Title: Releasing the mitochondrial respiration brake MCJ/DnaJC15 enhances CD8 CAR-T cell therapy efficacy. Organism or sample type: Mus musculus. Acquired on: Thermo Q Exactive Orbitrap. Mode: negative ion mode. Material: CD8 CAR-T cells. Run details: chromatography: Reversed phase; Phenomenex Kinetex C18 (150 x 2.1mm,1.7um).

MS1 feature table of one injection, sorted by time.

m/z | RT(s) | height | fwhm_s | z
737.537 | 225 | 1.1e5 | 4 | -
147.066 | 225 | 1.1e5 | 3 | -
155.002 | 225 | 1.0e5 | 8 | -
243.124 | 225 | 1.0e5 | 6 | -
366.096 | 225 | 1.0e5 | 2 | -
145.087 | 225 | 1.0e5 | 6 | -
273.134 | 225 | 9.7e4 | 6 | -
560.336 | 225 | 9.7e4 | 1 | -
828.576 | 225 | 9.4e4 | 4 | 1
922.529 | 225 | 9.2e4 | 3 | -
576.331 | 225 | 8.8e4 | 4 | -
99.045 | 225 | 8.8e4 | 6 | -
225.113 | 225 | 8.7e4 | 4 | -
776.544 | 225 | 8.6e4 | 3 | -
614.346 | 225 | 8.4e4 | 3 | -
683.342 | 225 | 8.3e4 | 1 | -
782.497 | 225 | 8.2e4 | 2 | -
245.139 | 225 | 8.0e4 | 5 | -
203.056 | 225 | 8.0e4 | 9 | -
592.326 | 225 | 7.7e4 | 3 | -
740.523 | 225 | 7.6e4 | 3 | -
123.984 | 225 | 7.4e4 | 2 | -
574.315 | 225 | 7.0e4 | 4 | -
287.114 | 225 | 6.2e4 | 3 | -
275.114 | 225 | 6.1e4 | 7 | -
137.036 | 225 | 6.1e4 | 2 | -
221.067 | 225 | 6.0e4 | 13 | -
802.561 | 225 | 4.3e5 | 4 | 1
796.514 | 225 | 3.4e5 | 3 | 1
820.514 | 225 | 3.1e5 | 3 | 1
844.607 | 225 | 2.5e5 | 4 | -
804.519 | 225 | 2.3e5 | 3 | 1
280.059 | 225 | 2.2e5 | 2 | -
784.513 | 225 | 2.1e5 | 2 | 1
758.498 | 225 | 2.1e5 | 2 | 1
115.040 | 225 | 2.1e5 | 11 | -
231.087 | 225 | 2.0e5 | 3 | -
742.539 | 225 | 1.9e5 | 3 | 1
189.113 | 225 | 1.9e5 | 4 | -
808.514 | 225 | 1.7e5 | 2 | 1
